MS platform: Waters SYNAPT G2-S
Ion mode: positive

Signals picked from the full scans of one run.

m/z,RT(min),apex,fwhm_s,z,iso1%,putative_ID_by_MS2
247.133,4.78,1.0e4,15,-,-,
431.122,4.78,6.0e3,23,-,-,
286.201,4.78,4.9e3,40,-,-,
457.204,4.78,4.1e3,36,1,27,
172.976,4.78,3.5e3,15,-,-,
328.212,4.84,1.2e4,16,1,22,
163.076,4.89,7.4e3,15,-,-,
195.912,4.89,3.8e3,76,-,-,
476.247,4.89,3.3e3,32,-,-,
121.065,4.89,3.2e3,25,-,-,
165.091,4.97,2.9e3,25,-,-,
330.228,5.03,2.0e5,13,-,-,
369.152,5.03,8.4e4,16,1,17,
449.178,5.03,2.5e4,16,-,-,
193.121,5.03,7.2e3,16,-,-,
391.134,5.03,6.8e3,16,-,-,
151.076,5.03,6.6e3,23,-,-,
311.148,5.03,5.9e3,16,-,-,
247.133,5.03,4.4e3,16,-,-,
180.102,5.03,3.2e3,16,-,-,
267.121,5.11,1.7e4,16,-,-,
303.086,5.11,1.1e4,21,1,15,
203.107,5.11,3.4e3,12,-,-,
501.100,5.11,3.3e3,25,-,-,
297.168,5.11,2.8e3,21,1,19,
421.147,5.17,1.2e4,16,1,22,
385.146,5.17,3.1e3,23,-,-,
450.176,5.25,7.7e3,15,-,-,C22H28NO9+
286.202,5.36,1.8e6,12,1,14,
227.128,5.36,5.6e4,12,-,-,
308.183,5.36,1.1e4,20,-,-,
249.110,5.36,1.1e4,12,-,-,
429.173,5.36,3.9e3,12,-,-,
137.988,5.36,3.1e3,126,-,-,
330.228,5.50,3.7e4,20,-,-,
407.132,5.50,2.9e3,16,-,-,
463.157,5.58,7.0e4,12,1,20,C21H28NaO10+
421.146,5.58,3.3e4,17,1,19,
151.076,5.58,2.1e4,12,-,-,
281.117,5.58,1.5e4,21,-,-,
299.128,5.58,1.2e4,16,-,-,
363.144,5.58,9.4e3,17,-,-,C19H23O7+
247.133,5.58,8.4e3,12,-,-,
115.055,5.58,4.7e3,16,-,-,
133.065,5.58,4.6e3,16,-,-,
265.142,5.58,3.6e3,21,-,-,
458.202,5.58,3.3e3,20,-,-,
229.122,5.58,2.9e3,16,-,-,
328.212,5.77,1.4e4,17,-,-,
276.160,5.77,9.1e3,25,-,-,
371.168,5.77,8.7e3,12,-,-,
345.188,5.77,3.8e3,20,-,-,
286.202,5.83,3.5e4,12,-,-,
247.097,5.83,1.6e4,24,-,-,
486.233,5.83,6.6e3,17,1,21,
267.121,5.83,5.8e3,33,-,-,
180.102,5.83,3.1e3,33,-,-,
130.051,5.83,3.1e3,20,-,-,
421.147,5.91,2.0e5,17,1,18,
245.115,5.91,1.0e5,20,-,-,
159.117,5.91,3.3e4,17,-,-,
205.123,5.91,2.3e4,17,-,-,
369.152,5.91,1.9e4,21,-,-,
163.076,5.91,1.2e4,17,-,-,
117.071,5.91,1.1e4,17,-,-,
365.194,5.91,5.4e3,17,-,-,
298.202,5.97,2.7e4,17,1,19,
450.176,5.97,1.9e4,29,-,-,
431.186,5.97,1.3e4,25,-,-,
469.204,5.97,8.8e3,25,-,-,
285.185,5.97,6.8e3,17,-,-,
372.239,5.97,6.1e3,17,-,-,
330.228,6.06,2.8e5,17,1,18,C17H32NO5+
288.217,6.06,1.3e5,17,1,15,
463.157,6.06,5.1e4,17,1,21,
454.208,6.06,3.5e4,17,-,-,
151.076,6.06,2.6e4,17,-,-,
165.092,6.06,1.2e4,17,-,-,
247.133,6.06,1.0e4,21,-,-,
287.126,6.06,8.3e3,22,-,-,
229.144,6.06,8.2e3,29,-,-,
356.243,6.06,7.4e3,24,-,-,
293.137,6.06,6.5e3,17,-,-,
203.107,6.06,5.2e3,21,-,-,
440.167,6.06,5.0e3,12,-,-,
201.128,6.06,4.3e3,17,-,-,
229.124,6.06,4.0e3,21,-,-,
435.162,6.06,4.0e3,24,-,-,
455.189,6.12,1.5e4,17,-,-,
314.222,6.12,1.5e4,29,-,-,
501.230,6.12,1.2e4,33,-,-,
275.126,6.12,7.9e3,17,-,-,
411.199,6.12,7.1e3,17,-,-,
453.209,6.12,3.0e3,71,-,-,
221.154,6.12,2.9e3,63,-,-,
464.192,6.20,3.3e5,29,1,22,C23H30NO9+
145.066,6.20,2.1e5,16,-,-,
159.117,6.20,8.5e4,16,-,-,
565.262,6.20,7.8e4,16,-,-,
205.123,6.20,4.8e4,16,-,-,
251.128,6.20,4.7e4,24,-,-,
288.160,6.20,2.6e4,29,-,-,
347.222,6.20,2.0e4,33,-,-,
478.265,6.20,1.5e4,16,-,-,
131.086,6.20,1.4e4,21,-,-,
329.211,6.20,1.1e4,21,-,-,
349.237,6.20,1.0e4,33,-,-,
177.092,6.20,8.4e3,16,-,-,
147.081,6.20,6.5e3,24,-,-,
273.110,6.20,6.0e3,24,-,-,
203.071,6.20,5.4e3,21,-,-,
309.189,6.20,5.1e3,17,-,-,
471.220,6.20,5.1e3,16,-,-,
332.183,6.20,4.8e3,29,-,-,
255.211,6.20,3.2e3,29,-,-,
300.218,6.26,4.5e6,17,-,-,C16H30NO4+
457.205,6.26,1.5e5,12,-,-,
223.170,6.26,1.6e4,21,-,-,
205.160,6.26,1.0e4,26,-,-,
274.144,6.26,6.8e3,43,-,-,
151.112,6.26,6.4e3,46,-,-,
455.226,6.26,6.3e3,29,-,-,
381.190,6.26,4.0e3,46,-,-,
219.102,6.32,1.6e6,34,-,-,
191.107,6.32,1.1e6,16,-,-,C12H15O2+
145.102,6.32,3.6e5,16,-,-,
117.071,6.32,1.6e5,21,-,-,
173.097,6.32,1.4e5,29,-,-,
163.076,6.32,1.2e5,21,-,-,
115.055,6.32,4.8e4,21,-,-,
107.050,6.32,3.3e4,12,-,-,
128.063,6.32,2.0e4,21,-,-,
235.131,6.32,1.7e4,16,-,-,
119.086,6.32,1.6e4,24,-,-,
129.070,6.32,1.3e4,25,-,-,
105.070,6.32,8.2e3,26,-,-,
143.086,6.32,7.9e3,25,-,-,
281.173,6.32,7.0e3,25,-,-,
135.081,6.32,5.4e3,26,-,-,
175.112,6.32,5.1e3,25,-,-,
187.148,6.32,4.5e3,34,-,-,
118.066,6.32,4.4e3,29,-,-,
133.102,6.32,4.3e3,46,-,-,
409.147,6.32,4.2e3,24,-,-,
310.202,6.40,2.0e6,29,1,16,
358.259,6.40,3.0e4,12,-,-,
365.121,6.40,3.0e4,21,-,-,
253.195,6.40,1.8e4,51,-,-,
271.206,6.40,1.6e4,26,-,-,
121.102,6.40,1.4e4,29,-,-,
149.097,6.40,1.3e4,26,-,-,
189.091,6.40,7.1e3,29,-,-,
354.228,6.40,5.4e3,17,-,-,
201.055,6.46,1.2e4,17,-,-,
287.201,6.54,3.9e4,29,-,-,C19H27O2+
367.136,6.54,3.8e4,17,-,-,
413.178,6.54,1.8e4,17,-,-,
199.022,6.54,1.0e4,22,-,-,
412.284,6.54,9.9e3,17,-,-,
269.191,6.54,4.1e3,29,-,-,
123.117,6.54,3.6e3,45,-,-,
201.164,6.54,3.4e3,55,-,-,
356.243,6.61,3.9e4,16,-,-,
177.091,6.61,1.2e4,29,-,-,
529.261,6.61,6.5e3,16,-,-,
231.140,6.61,6.0e3,26,-,-,
135.117,6.61,3.5e3,54,-,-,
312.217,6.69,6.6e5,16,1,15,
253.143,6.69,2.2e4,26,-,-,
163.076,6.69,2.0e4,26,-,-,
159.117,6.69,2.0e4,16,-,-,
205.122,6.69,1.5e4,34,-,-,
233.116,6.69,1.0e4,34,-,-,
117.070,6.69,7.6e3,21,-,-,
147.117,6.69,3.3e3,63,-,-,
295.151,6.75,1.4e4,24,-,-,
279.158,6.75,1.0e4,21,-,-,
439.193,6.75,5.9e3,29,-,-,
411.162,6.75,3.8e3,21,-,-,
201.128,6.75,3.1e3,29,-,-,
314.233,6.81,1.1e6,12,1,15,
149.097,6.81,9.4e3,16,-,-,
277.141,6.81,7.0e3,33,-,-,
131.086,6.81,6.6e3,16,-,-,
153.128,6.81,6.3e3,34,-,-,
299.198,6.81,4.4e3,12,-,-,
217.158,6.81,3.6e3,41,-,-,
437.178,6.81,3.4e3,38,-,-,
384.274,6.81,3.2e3,25,-,-,
358.259,6.89,3.2e5,13,-,-,
237.149,6.89,3.4e4,17,-,-,
161.133,6.89,2.5e4,17,-,-,
357.279,6.89,2.3e4,21,-,-,
355.263,6.89,1.2e4,29,-,-,
319.190,6.89,9.0e3,21,-,-,
435.198,6.89,8.1e3,21,-,-,
165.092,6.89,6.2e3,17,-,-,
455.188,6.89,3.2e3,21,-,-,
414.300,6.95,1.2e4,12,-,-,
179.144,6.95,5.7e3,25,-,-,
